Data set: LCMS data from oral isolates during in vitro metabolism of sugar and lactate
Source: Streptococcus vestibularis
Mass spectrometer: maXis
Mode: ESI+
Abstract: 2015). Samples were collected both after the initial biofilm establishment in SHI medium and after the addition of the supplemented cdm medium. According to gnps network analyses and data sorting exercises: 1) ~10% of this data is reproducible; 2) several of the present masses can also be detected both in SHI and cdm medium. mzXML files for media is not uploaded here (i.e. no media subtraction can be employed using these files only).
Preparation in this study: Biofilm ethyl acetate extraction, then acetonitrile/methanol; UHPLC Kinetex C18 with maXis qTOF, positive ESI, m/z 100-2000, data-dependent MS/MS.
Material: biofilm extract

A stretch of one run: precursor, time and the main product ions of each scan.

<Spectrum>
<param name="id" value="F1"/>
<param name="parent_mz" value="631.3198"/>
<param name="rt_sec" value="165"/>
<mass>628.263 187.069 511.224 221.086 226.116 255.144 270.107 629.334 585.714 404.840 404.652 188.075 502.771 513.756 187.108 507.155 155.081 244.120</mass>
<rel>100 61 58 56 56 50 49 48 43 42 39 39 37 37 36 36 36 36</rel>
</Spectrum>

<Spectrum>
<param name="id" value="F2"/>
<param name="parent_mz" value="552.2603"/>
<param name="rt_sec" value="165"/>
<mass>552.255 488.227 488.736 550.259 242.112 393.729 543.245 286.137 469.236 489.240 171.078 443.704 473.201 381.174 143.081 438.446 408.674 537.513</mass>
<rel>100 41 34 29 26 25 23 20 20 20 20 19 19 19 18 18 18 17</rel>
</Spectrum>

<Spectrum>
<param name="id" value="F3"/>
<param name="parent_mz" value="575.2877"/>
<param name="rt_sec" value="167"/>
<mass>484.735 485.231 311.172 483.218 575.285 143.119 339.165 566.783 272.171 566.281 554.294 240.099 396.192 368.197 465.211 330.192 159.106 329.190</mass>
<rel>100 47 40 38 32 28 28 27 23 21 20 20 19 18 16 16 16 15</rel>
</Spectrum>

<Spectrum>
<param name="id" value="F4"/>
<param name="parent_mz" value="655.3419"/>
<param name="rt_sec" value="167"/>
<mass>655.336 357.172 260.125 155.079 261.129 244.126 424.449 633.249 562.618 185.091 117.066 487.090 290.041 645.306 374.236 633.750 189.087 568.264</mass>
<rel>100 62 32 18 17 16 16 15 14 13 12 12 12 12 11 11 11 11</rel>
</Spectrum>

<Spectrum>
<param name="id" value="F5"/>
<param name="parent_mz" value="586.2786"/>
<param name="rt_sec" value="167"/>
<mass>586.274 175.116 575.795 339.165 566.782 171.076 215.143 575.763 483.217 159.098 408.183 558.019 533.234 285.149 563.790 456.242 505.516 570.225</mass>
<rel>100 12 10 9 8 7 7 7 6 6 6 6 6 6 6 5 5 5</rel>
</Spectrum>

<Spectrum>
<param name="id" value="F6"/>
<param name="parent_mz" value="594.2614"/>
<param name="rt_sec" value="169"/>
<mass>594.254 549.230 342.176 501.731 592.264 393.141 547.255 587.761 189.089 591.691 534.209 563.275 181.094 517.228 187.105 429.673 471.467 589.562</mass>
<rel>100 39 18 15 15 15 15 14 14 14 14 13 13 13 13 13 13 13</rel>
</Spectrum>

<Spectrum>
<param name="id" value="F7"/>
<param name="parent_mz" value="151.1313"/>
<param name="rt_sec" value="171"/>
<mass>135.103 151.130 134.096 136.105 120.080 132.004 107.070 98.961 106.006 118.921 128.013 129.022 94.064 121.097 134.936 122.094 136.125 143.185</mass>
<rel>100 43 29 27 11 11 9 7 7 7 6 6 6 6 6 5 4 4</rel>
</Spectrum>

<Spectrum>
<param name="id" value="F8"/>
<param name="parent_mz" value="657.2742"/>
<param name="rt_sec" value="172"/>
<mass>332.144 655.335 157.096 485.240 657.268 185.089 226.113 235.087 333.147 315.169 217.079 286.134 510.218 296.116 127.085 588.273 373.166 342.756</mass>
<rel>100 38 32 28 24 21 14 14 12 11 11 10 10 10 10 9 9 8</rel>
</Spectrum>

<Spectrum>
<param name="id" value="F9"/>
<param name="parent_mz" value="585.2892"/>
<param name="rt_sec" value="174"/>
<mass>399.225 229.155 585.284 171.073 155.083 286.175 267.113 479.495 514.198 470.935 147.114 157.098 503.893 583.788 364.084 467.521 532.087 542.846</mass>
<rel>100 71 55 54 34 29 17 17 17 16 15 15 15 15 15 15 15 15</rel>
</Spectrum>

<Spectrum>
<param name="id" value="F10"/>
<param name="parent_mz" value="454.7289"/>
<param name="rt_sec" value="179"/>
<mass>189.086 127.084 385.832 407.443 143.082 343.132 390.199 389.107 357.137 422.169 293.025 399.134 423.679 280.082 361.196 417.207 413.166 110.072</mass>
<rel>100 16 14 13 12 12 12 11 11 11 11 11 11 11 11 11 10 10</rel>
</Spectrum>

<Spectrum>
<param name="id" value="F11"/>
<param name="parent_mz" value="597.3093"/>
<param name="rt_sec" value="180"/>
<mass>597.302 217.116 335.655 314.171 235.116 315.170 308.137 384.176 313.149 208.114 180.079 244.123 226.160 595.265 542.250 393.674 416.069 489.104</mass>
<rel>100 58 45 41 32 29 28 28 28 27 25 23 22 21 20 19 18 18</rel>
</Spectrum>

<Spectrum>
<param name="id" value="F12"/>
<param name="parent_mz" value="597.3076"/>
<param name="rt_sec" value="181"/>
<mass>597.301 594.754 244.129 217.113 143.118 589.297 363.176 301.151 294.130 314.172 594.249 582.274 308.137 593.745 336.160 407.146 465.153 169.131</mass>
<rel>100 22 21 14 13 13 13 13 12 12 12 11 11 10 10 10 10 9</rel>
</Spectrum>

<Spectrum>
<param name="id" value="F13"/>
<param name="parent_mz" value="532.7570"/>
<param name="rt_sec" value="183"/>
<mass>456.207 286.140 189.084 457.205 155.081 269.121 532.760 143.083 446.728 354.169 131.085 530.276 530.722 314.002 439.213 325.136 381.209 382.185</mass>
<rel>100 87 65 54 44 36 35 31 25 23 23 21 21 20 20 20 19 19</rel>
</Spectrum>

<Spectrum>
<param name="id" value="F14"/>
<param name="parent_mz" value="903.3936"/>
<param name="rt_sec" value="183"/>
<mass>644.009 283.103 645.019 740.121 278.104 526.313 648.966 723.250 335.173 224.935 630.315 381.179 425.964 832.423 652.327 724.412 813.934 629.289</mass>
<rel>100 26 21 10 10 10 10 9 8 8 8 8 8 8 8 8 8 7</rel>
</Spectrum>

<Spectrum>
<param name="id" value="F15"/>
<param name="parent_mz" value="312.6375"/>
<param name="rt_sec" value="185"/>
<mass>130.046 284.124 268.093 185.027 120.081 263.104 169.093 198.200 176.065 273.164 291.100 310.317 226.112 240.131 285.104 235.112 274.046 270.909</mass>
<rel>100 77 61 56 46 43 41 41 41 41 41 40 39 39 39 37 37 37</rel>
</Spectrum>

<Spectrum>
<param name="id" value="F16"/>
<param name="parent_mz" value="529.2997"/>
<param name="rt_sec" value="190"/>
<mass>359.192 171.076 529.293 440.244 270.141 143.080 360.196 244.125 417.212 301.151 412.260 242.149 155.083 129.102 454.728 157.097 189.125 172.074</mass>
<rel>100 63 49 44 29 23 18 16 16 16 15 15 14 14 13 13 12 12</rel>
</Spectrum>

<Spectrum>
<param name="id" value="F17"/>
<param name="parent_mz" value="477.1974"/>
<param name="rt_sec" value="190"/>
<mass>477.197 279.135 378.124 400.693 231.074 171.112 475.249 143.116 360.193 249.089 327.194 375.168 185.123 201.091 438.684 270.182 278.054 347.192</mass>
<rel>100 47 39 29 27 24 24 22 22 20 17 17 17 17 17 16 16 16</rel>
</Spectrum>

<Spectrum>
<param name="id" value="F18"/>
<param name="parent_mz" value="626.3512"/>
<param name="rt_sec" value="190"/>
<mass>623.031 624.032 626.342 622.024 541.001 215.138 393.993 559.011 245.936 269.930 477.990 400.145 456.987 244.126 624.333 394.980 414.979 539.991</mass>
<rel>100 47 19 18 17 15 12 12 11 11 11 11 10 10 10 10 9 9</rel>
</Spectrum>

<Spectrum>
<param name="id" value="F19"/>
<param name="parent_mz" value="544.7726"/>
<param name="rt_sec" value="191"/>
<mass>442.726 465.716 544.773 171.076 443.224 244.165 372.224 120.081 143.078 242.110 466.219 177.100 443.730 466.724 155.082 205.099 301.185 471.718</mass>
<rel>100 64 50 45 40 39 36 33 30 28 25 20 20 15 15 14 14 14</rel>
</Spectrum>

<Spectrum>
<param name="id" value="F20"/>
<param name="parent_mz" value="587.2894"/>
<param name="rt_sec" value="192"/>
<mass>401.182 344.180 585.325 227.100 155.082 247.113 189.089 345.183 304.126 199.107 587.295 402.181 127.085 403.178 455.217 197.120 131.117 442.728</mass>
<rel>100 74 39 35 28 26 25 25 22 21 21 16 15 14 13 13 12 11</rel>
</Spectrum>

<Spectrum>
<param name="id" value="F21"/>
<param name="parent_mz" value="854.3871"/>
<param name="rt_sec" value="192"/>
<mass>644.008 854.379 645.020 776.332 671.775 750.019 313.142 236.130 615.230 403.184 852.427 247.155 715.117 777.935 479.565 599.252 838.717 534.417</mass>
<rel>100 36 29 16 16 16 15 15 15 14 14 14 14 13 13 13 13 12</rel>
</Spectrum>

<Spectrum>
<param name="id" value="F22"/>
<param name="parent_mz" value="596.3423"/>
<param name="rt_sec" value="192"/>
<mass>596.336 215.137 169.135 155.081 229.152 325.182 226.118 183.148 382.211 226.152 254.149 128.092 156.079 198.122 147.074 283.137 255.144 458.055</mass>
<rel>100 40 32 30 26 17 17 16 16 15 14 14 14 14 12 12 12 11</rel>
</Spectrum>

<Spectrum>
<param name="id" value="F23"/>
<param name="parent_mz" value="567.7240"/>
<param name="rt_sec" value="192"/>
<mass>567.723 565.755 535.281 462.654 511.174 155.082 465.192 493.242 284.123 327.146 229.153 471.220 477.232 424.115 198.094 252.961 376.116 339.415</mass>
<rel>100 25 20 20 18 18 15 14 12 12 12 11 11 10 10 10 10 10</rel>
</Spectrum>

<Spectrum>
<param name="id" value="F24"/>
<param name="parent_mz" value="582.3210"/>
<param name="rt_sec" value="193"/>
<mass>344.182 582.320 496.764 497.267 227.104 430.190 575.284 143.080 228.108 171.078 155.083 579.760 408.195 555.290 199.104 230.156 316.132 508.213</mass>
<rel>100 88 79 68 41 37 35 34 27 27 26 24 23 23 22 22 21 20</rel>
</Spectrum>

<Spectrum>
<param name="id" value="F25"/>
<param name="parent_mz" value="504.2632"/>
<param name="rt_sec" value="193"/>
<mass>187.107 244.130 504.259 157.096 426.221 171.076 343.192 368.190 155.084 127.087 188.105 129.102 382.184 427.226 438.196 268.124 410.211 387.194</mass>
<rel>100 78 42 35 34 30 30 28 26 23 22 21 20 20 20 19 18 17</rel>
</Spectrum>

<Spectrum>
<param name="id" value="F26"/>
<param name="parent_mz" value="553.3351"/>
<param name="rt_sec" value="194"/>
<mass>553.333 244.129 147.076 183.147 189.087 211.142 171.077 245.130 550.294 199.143 343.186 551.258 466.523 334.181 524.097 171.143 369.248 256.111</mass>
<rel>100 44 25 18 16 16 13 10 10 9 9 9 9 8 8 8 8 7</rel>
</Spectrum>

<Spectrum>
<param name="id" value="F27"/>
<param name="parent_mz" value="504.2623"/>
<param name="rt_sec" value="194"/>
<mass>187.107 155.079 244.131 171.077 426.215 157.095 339.167 130.105 426.715 502.225 268.126 440.156 504.261 362.138 225.124 374.159 403.800 259.142</mass>
<rel>100 83 59 47 42 33 29 28 26 23 23 23 21 21 19 18 18 18</rel>
</Spectrum>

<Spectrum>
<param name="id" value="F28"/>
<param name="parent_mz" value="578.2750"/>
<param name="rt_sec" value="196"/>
<mass>496.760 578.270 493.724 497.260 493.220 143.116 171.077 343.151 155.079 442.236 211.145 183.149 575.947 506.196 555.282 482.852 498.404 160.088</mass>
<rel>100 84 55 50 42 40 24 20 20 16 15 15 14 14 14 13 13 13</rel>
</Spectrum>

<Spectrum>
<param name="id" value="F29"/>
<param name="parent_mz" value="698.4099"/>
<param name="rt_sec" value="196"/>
<mass>698.402 211.145 217.119 183.149 312.189 482.294 244.125 143.122 268.160 483.297 415.200 695.329 313.192 395.182 214.117 255.106 414.196 318.168</mass>
<rel>100 63 46 45 33 32 28 24 19 18 18 18 16 14 14 14 14 13</rel>
</Spectrum>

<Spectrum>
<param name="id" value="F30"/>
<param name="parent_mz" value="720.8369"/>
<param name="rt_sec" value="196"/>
<mass>318.129 720.829 718.318 644.005 171.079 717.317 143.082 676.374 205.081 704.317 413.212 718.991 523.216 471.212 623.278 633.340 246.105 624.894</mass>
<rel>100 41 23 20 17 17 17 14 14 14 14 14 14 13 13 12 12 12</rel>
</Spectrum>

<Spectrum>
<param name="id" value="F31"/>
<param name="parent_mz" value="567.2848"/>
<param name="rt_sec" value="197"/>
<mass>471.216 567.277 535.280 482.228 171.075 226.120 494.238 493.242 301.148 351.175 410.241 473.236 204.096 309.151 530.264 198.122 155.082 187.109</mass>
<rel>100 67 60 56 54 46 46 45 45 37 37 35 32 32 32 30 30 28</rel>
</Spectrum>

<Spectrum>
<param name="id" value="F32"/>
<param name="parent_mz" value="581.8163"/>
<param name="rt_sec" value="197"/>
<mass>581.812 496.760 497.265 411.721 579.274 578.272 495.267 143.120 171.075 143.078 127.084 354.224 555.294 442.239 496.833 578.786 572.298 493.221</mass>
<rel>100 54 33 31 31 24 24 24 20 19 19 17 16 16 16 16 15 15</rel>
</Spectrum>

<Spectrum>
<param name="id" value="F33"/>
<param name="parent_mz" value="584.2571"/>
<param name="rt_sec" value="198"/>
<mass>584.249 482.209 581.810 496.758 177.101 482.714 497.261 258.104 155.083 556.295 582.318 240.094 171.074 344.173 407.661 532.202 434.136 354.150</mass>
<rel>100 79 59 56 42 41 39 35 28 27 26 26 24 24 24 24 23 22</rel>
</Spectrum>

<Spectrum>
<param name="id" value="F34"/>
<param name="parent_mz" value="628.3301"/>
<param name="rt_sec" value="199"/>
<mass>415.216 628.330 155.079 186.123 284.121 416.221 243.131 302.129 187.105 252.135 127.086 417.231 171.076 363.143 391.151 564.305 625.239 157.096</mass>
<rel>100 54 24 22 18 11 10 9 9 8 8 7 7 7 7 6 6 6</rel>
</Spectrum>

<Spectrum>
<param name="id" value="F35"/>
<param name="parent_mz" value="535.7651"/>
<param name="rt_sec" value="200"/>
<mass>457.718 458.220 535.760 458.720 433.724 327.232 127.086 440.424 311.138 466.811 490.690 495.210 231.092 446.732 462.401 470.176 490.558 325.284</mass>
<rel>100 72 40 37 25 23 19 19 18 18 17 17 16 16 16 16 16 16</rel>
</Spectrum>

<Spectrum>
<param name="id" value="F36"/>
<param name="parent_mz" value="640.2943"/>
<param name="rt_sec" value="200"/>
<mass>357.179 585.251 187.109 640.301 638.313 339.170 424.218 226.154 395.184 600.803 318.131 542.995 501.880 358.177 268.132 312.178 286.135 300.116</mass>
<rel>100 75 73 71 54 46 34 33 31 31 29 29 29 28 28 27 26 26</rel>
</Spectrum>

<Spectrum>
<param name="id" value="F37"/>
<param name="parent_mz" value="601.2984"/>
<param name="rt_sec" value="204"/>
<mass>601.296 508.261 508.762 414.232 509.267 593.202 285.152 301.179 285.116 597.938 537.388 415.238 571.210 393.655 510.266 548.690 598.329 115.090</mass>
<rel>100 47 39 39 18 15 14 14 14 14 13 12 12 11 11 11 11 11</rel>
</Spectrum>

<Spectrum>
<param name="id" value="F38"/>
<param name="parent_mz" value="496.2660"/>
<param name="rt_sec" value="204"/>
<mass>314.167 187.107 244.131 217.118 339.162 474.226 418.718 381.136 490.250 313.188 494.244 155.084 325.146 311.172 343.197 321.098 493.247 378.169</mass>
<rel>100 51 28 26 24 19 19 17 17 17 16 16 15 15 15 14 14 13</rel>
</Spectrum>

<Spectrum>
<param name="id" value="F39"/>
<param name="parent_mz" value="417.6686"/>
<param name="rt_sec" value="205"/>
<mass>417.667 367.144 246.096 303.114 415.911 311.134 409.189 155.087 267.071 401.672 344.141 318.117 364.156 246.070 280.115 294.106 379.128 352.680</mass>
<rel>100 36 26 22 15 15 15 14 14 14 14 14 14 13 13 13 13 13</rel>
</Spectrum>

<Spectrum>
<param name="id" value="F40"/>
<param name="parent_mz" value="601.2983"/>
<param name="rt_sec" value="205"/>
<mass>601.294 414.232 508.263 508.763 226.155 244.167 509.266 171.078 285.119 187.073 286.124 301.187 584.264 483.215 143.080 153.063 561.302 354.191</mass>
<rel>100 89 74 51 31 29 28 26 23 19 18 16 16 15 15 14 14 13</rel>
</Spectrum>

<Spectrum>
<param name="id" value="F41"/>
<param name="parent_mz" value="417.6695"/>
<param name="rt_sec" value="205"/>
<mass>417.667 260.114 294.116 269.130 367.142 213.948 273.108 386.667 266.115 388.189 246.101 132.065 160.068 348.168 194.075 316.130 395.161 237.984</mass>
<rel>100 28 19 18 13 13 12 12 11 11 11 11 11 10 10 10 10 10</rel>
</Spectrum>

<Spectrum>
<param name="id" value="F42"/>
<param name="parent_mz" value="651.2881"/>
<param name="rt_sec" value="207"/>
<mass>651.286 558.250 171.076 473.216 649.324 440.227 159.073 415.184 329.096 269.127 529.203 645.791 398.115 577.926 610.820 420.220 549.231 486.959</mass>
<rel>100 23 20 18 18 16 15 14 13 13 13 13 12 12 11 11 11 11</rel>
</Spectrum>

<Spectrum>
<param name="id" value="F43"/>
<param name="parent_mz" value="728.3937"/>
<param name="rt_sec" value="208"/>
<mass>728.390 242.149 171.077 270.145 639.335 257.124 342.216 585.236 644.019 623.810 671.610 309.129 369.056 155.077 396.179 725.688 115.087 217.122</mass>
<rel>100 28 26 25 25 22 21 19 18 18 18 18 17 16 16 16 16 16</rel>
</Spectrum>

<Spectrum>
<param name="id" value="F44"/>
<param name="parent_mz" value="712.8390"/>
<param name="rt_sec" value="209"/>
<mass>302.134 712.829 303.139 471.219 710.321 400.183 120.081 244.129 242.110 297.192 456.145 483.257 474.761 197.126 454.219 516.719 705.907 568.309</mass>
<rel>100 42 23 17 15 14 12 12 12 11 11 11 11 10 10 10 10 10</rel>
</Spectrum>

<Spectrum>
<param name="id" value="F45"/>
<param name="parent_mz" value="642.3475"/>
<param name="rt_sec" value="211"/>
<mass>642.345 472.238 226.117 198.122 171.076 115.086 525.265 227.123 258.109 229.116 143.079 473.238 474.226 356.155 355.157 496.762 357.179 392.944</mass>
<rel>100 84 64 24 21 19 18 17 17 14 13 13 12 12 11 10 10 9</rel>
</Spectrum>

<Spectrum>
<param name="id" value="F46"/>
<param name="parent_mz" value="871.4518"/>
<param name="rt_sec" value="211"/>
<mass>871.446 868.398 670.340 382.174 296.123 671.343 869.392 324.161 570.290 543.290 696.379 851.381 836.862 325.153 393.179 683.361 612.769 644.009</mass>
<rel>100 57 45 41 36 30 30 26 26 24 24 23 23 23 22 22 22 21</rel>
</Spectrum>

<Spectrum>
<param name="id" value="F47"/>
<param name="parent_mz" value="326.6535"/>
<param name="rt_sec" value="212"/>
<mass>326.654 298.142 285.279 325.137 145.125 180.078 185.890 210.112 168.075 248.094 163.147 156.099 200.102 232.122 205.090 267.105 306.110 268.005</mass>
<rel>100 27 23 17 15 14 14 14 14 14 13 13 12 12 12 12 12 11</rel>
</Spectrum>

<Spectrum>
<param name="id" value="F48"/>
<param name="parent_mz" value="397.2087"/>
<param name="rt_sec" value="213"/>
<mass>116.070 397.205 277.050 229.152 189.083 349.986 267.130 155.083 254.167 284.080 170.966 238.100 169.064 250.114 285.178 351.108 282.146 373.222</mass>
<rel>100 32 21 20 17 13 13 12 12 12 12 12 11 11 11 11 11 11</rel>
</Spectrum>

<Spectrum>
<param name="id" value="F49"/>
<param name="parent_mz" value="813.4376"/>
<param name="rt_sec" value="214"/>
<mass>813.437 183.146 312.190 217.118 528.301 616.257 318.164 211.142 199.118 644.103 462.163 672.906 618.195 718.970 710.483 693.306 241.122 514.198</mass>
<rel>100 47 47 37 20 20 18 17 15 15 14 14 14 14 14 14 13 13</rel>
</Spectrum>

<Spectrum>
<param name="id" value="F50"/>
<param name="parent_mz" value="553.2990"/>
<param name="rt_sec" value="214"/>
<mass>230.114 213.084 231.118 252.066 304.674 209.060 515.300 127.086 460.687 531.903 509.870 500.228 134.064 133.056 169.134 346.092 528.485 406.187</mass>
<rel>100 18 15 9 8 8 8 8 8 8 8 8 7 7 7 7 7 7</rel>
</Spectrum>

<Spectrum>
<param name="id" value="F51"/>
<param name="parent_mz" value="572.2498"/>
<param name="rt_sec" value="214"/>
<mass>189.087 572.243 127.087 567.567 190.091 430.190 461.225 566.577 325.154 226.116 272.167 401.137 192.070 445.164 406.348 276.086 569.722 466.455</mass>
<rel>100 45 36 36 33 25 25 24 22 21 20 20 20 19 19 18 18 18</rel>
</Spectrum>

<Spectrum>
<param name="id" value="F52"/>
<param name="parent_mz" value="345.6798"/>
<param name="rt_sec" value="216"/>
<mass>345.676 323.165 325.160 267.111 323.668 337.163 301.080 210.119 337.661 319.095 180.101 285.064 187.121 255.770 283.075 310.149 251.785 281.159</mass>
<rel>100 57 17 15 15 14 13 12 11 10 8 8 7 7 7 7 7 7</rel>
</Spectrum>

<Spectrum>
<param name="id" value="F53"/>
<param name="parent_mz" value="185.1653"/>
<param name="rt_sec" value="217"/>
<mass>160.051 151.047 142.039 130.062 169.055 143.957 161.009 183.090 135.985 141.958 133.091 144.962 161.052 91.056 150.025 169.076 97.967 166.048</mass>
<rel>100 54 33 25 23 22 19 18 16 16 16 15 15 14 13 13 12 12</rel>
</Spectrum>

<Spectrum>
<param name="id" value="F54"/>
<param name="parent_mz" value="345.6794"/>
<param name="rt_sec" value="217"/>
<mass>345.678 301.086 337.163 337.667 180.102 323.167 267.106 325.105 283.151 218.118 228.128 329.084 195.002 332.177 249.737 201.122 321.088 213.159</mass>
<rel>100 32 25 17 16 15 14 14 13 12 12 12 12 12 12 11 11 11</rel>
</Spectrum>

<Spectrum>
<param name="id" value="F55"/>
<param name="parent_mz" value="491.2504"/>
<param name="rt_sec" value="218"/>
<mass>263.138 264.141 244.135 260.124 102.055 229.118 491.247 217.137 199.126 404.124 288.116 356.018 404.840 446.676 262.108 393.212 400.193 261.126</mass>
<rel>100 18 12 10 7 7 7 6 5 5 5 5 5 5 5 5 5 5</rel>
</Spectrum>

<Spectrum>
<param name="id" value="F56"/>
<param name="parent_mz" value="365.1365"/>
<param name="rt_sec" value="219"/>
<mass>365.137 333.898 240.088 317.829 359.126 153.986 151.090 231.095 140.007 346.147 360.984 195.041 301.144 363.234 363.154 156.072 181.102 302.067</mass>
<rel>100 19 18 17 17 17 16 16 16 15 15 15 15 15 15 14 14 14</rel>
</Spectrum>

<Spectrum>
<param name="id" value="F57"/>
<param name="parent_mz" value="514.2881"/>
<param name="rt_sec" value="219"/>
<mass>229.153 230.156 159.076 187.074 328.221 512.741 384.192 396.182 464.132 403.660 255.990 258.137 188.065 266.044 384.118 452.763 137.081 395.228</mass>
<rel>100 30 10 9 9 8 7 7 7 7 6 6 5 5 5 5 5 5</rel>
</Spectrum>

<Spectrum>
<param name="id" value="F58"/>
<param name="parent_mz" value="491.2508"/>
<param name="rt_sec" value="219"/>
<mass>263.139 120.082 264.143 295.182 414.682 491.247 201.119 345.155 202.080 265.145 203.080 488.867 435.841 479.713 428.189 442.544 414.178 443.118</mass>
<rel>100 14 13 12 10 10 10 9 9 9 9 9 8 8 8 8 7 7</rel>
</Spectrum>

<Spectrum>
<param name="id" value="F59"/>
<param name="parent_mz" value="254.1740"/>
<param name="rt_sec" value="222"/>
<mass>254.173 193.995 97.966 179.075 126.970 113.959 123.063 151.044 154.080 228.011 195.094 196.911 179.049 191.179 250.936 199.154 200.936 212.939</mass>
<rel>100 24 13 13 13 13 13 13 12 12 12 12 12 12 12 11 11 11</rel>
</Spectrum>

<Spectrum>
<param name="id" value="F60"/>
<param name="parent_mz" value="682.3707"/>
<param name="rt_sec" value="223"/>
<mass>682.368 189.084 644.006 143.078 424.121 442.244 679.244 456.548 474.236 574.239 188.097 517.262 605.456 680.294 461.678 425.219 446.209 465.492</mass>
<rel>100 18 17 15 15 14 14 14 13 13 13 13 13 13 13 13 13 13</rel>
</Spectrum>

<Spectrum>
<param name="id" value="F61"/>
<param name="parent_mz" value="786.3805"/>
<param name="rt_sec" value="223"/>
<mass>786.376 244.125 783.348 784.381 285.151 189.084 543.247 670.620 286.150 508.343 336.142 592.233 501.091 163.081 408.955 658.322 211.105 259.087</mass>
<rel>100 26 21 19 19 19 17 16 15 14 14 14 14 14 13 13 13 12</rel>
</Spectrum>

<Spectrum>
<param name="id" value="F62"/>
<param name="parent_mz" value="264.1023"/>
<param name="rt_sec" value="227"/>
<mass>264.101 245.128 190.062 169.054 129.048 199.060 154.073 151.045 130.068 139.052 136.025 183.078 97.042 160.051 138.056 150.040 217.100 195.116</mass>
<rel>100 20 9 9 8 7 6 5 5 5 5 5 5 4 4 4 4 4</rel>
</Spectrum>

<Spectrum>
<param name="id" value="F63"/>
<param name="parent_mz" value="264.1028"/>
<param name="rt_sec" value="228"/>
<mass>264.101 190.053 160.048 199.060 120.077 168.999 151.044 194.005 167.062 245.127 154.039 169.030 134.006 105.033 138.057 163.040 132.036 149.030</mass>
<rel>100 15 10 10 9 8 6 6 6 6 6 6 6 5 5 5 5 5</rel>
</Spectrum>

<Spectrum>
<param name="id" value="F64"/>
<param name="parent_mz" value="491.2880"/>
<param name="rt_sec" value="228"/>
<mass>245.127 229.153 246.130 136.074 120.079 230.156 154.073 235.141 263.132 227.100 131.048 488.248 171.112 172.115 491.283 301.076 398.191 231.159</mass>
<rel>100 66 19 18 13 13 13 9 8 7 7 6 5 5 5 5 5 5</rel>
</Spectrum>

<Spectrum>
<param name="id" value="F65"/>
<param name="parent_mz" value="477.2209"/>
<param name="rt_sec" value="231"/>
<mass>375.176 375.678 477.221 177.102 120.085 121.083 376.406 115.083 475.319 385.969 388.691 206.112 408.195 189.086 468.205 205.097 472.167 178.107</mass>
<rel>100 79 40 32 24 22 21 20 20 20 18 18 17 17 17 17 17 16</rel>
</Spectrum>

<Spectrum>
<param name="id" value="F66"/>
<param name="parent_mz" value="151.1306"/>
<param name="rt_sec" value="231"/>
<mass>135.104 134.097 151.131 132.002 91.056 136.106 107.074 98.981 120.080 110.008 122.012 106.067 128.995 131.053 102.952 124.012 122.058 137.172</mass>
<rel>100 37 21 9 7 6 6 5 5 5 5 5 5 5 4 4 4 4</rel>
</Spectrum>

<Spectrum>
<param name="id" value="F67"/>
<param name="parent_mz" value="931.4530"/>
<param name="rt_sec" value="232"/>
<mass>931.443 268.162 244.129 245.138 272.124 325.186 189.090 709.337 324.190 448.218 453.441 262.134 520.190 155.073 330.148 456.239 171.076 929.917</mass>
<rel>100 35 20 19 18 18 18 18 17 16 14 14 13 13 13 12 12 12</rel>
</Spectrum>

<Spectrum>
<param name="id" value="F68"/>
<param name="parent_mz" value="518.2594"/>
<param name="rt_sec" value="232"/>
<mass>518.257 419.188 209.056 306.104 472.245 420.189 515.747 373.180 374.179 168.111 497.343 299.017 309.217 414.702 467.512 257.004 433.153 515.702</mass>
<rel>100 46 25 20 19 19 17 15 15 15 14 13 13 13 13 12 12 12</rel>
</Spectrum>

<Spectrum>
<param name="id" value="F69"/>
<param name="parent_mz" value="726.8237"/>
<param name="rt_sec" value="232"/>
<mass>726.820 260.120 514.291 397.199 541.243 372.148 577.262 366.143 190.081 715.824 709.322 538.768 369.213 336.981 356.115 640.315 318.139 723.844</mass>
<rel>100 61 52 29 26 25 23 21 21 19 17 16 16 16 16 15 15 15</rel>
</Spectrum>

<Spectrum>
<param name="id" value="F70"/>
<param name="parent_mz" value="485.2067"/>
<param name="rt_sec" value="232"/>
<mass>485.202 151.014 173.096 386.321 483.658 363.670 178.134 323.134 386.446 418.696 449.508 189.086 246.005 483.294 155.079 474.737 478.213 199.109</mass>
<rel>100 22 22 21 20 20 20 19 19 19 19 19 19 19 18 18 18 17</rel>
</Spectrum>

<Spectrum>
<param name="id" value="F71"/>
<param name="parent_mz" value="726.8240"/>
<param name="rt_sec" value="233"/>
<mass>260.122 726.822 171.077 327.127 514.289 285.121 261.130 226.113 143.081 318.151 694.416 597.276 645.010 525.232 275.095 537.181 588.510 618.819</mass>
<rel>100 64 25 25 20 19 18 17 17 16 15 15 14 14 14 13 13 13</rel>
</Spectrum>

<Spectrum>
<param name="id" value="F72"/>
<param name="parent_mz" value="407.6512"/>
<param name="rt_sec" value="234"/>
<mass>247.084 299.678 202.089 262.158 350.709 333.985 400.153 306.110 317.095 405.157 247.033 381.101 159.093 263.092 325.248 339.155 399.144 136.074</mass>
<rel>100 89 85 84 84 81 80 76 74 74 73 73 70 70 70 70 70 69</rel>
</Spectrum>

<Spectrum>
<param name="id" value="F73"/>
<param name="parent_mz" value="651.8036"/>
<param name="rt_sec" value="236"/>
<mass>260.122 577.264 261.122 527.237 625.327 455.256 336.153 407.197 485.471 543.514 120.079 578.094 578.258 189.095 357.186 507.204 546.027 318.135</mass>
<rel>100 50 44 26 26 23 22 21 20 20 20 19 19 18 18 18 18 17</rel>
</Spectrum>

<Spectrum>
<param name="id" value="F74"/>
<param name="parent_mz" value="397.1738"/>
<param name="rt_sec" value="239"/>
<mass>397.174 390.185 353.658 229.154 341.135 354.162 273.102 383.140 314.221 323.786 335.121 385.660 158.063 323.227 373.961 394.737 315.718 185.169</mass>
<rel>100 33 32 31 21 20 20 20 19 19 18 18 18 18 18 18 18 17</rel>
</Spectrum>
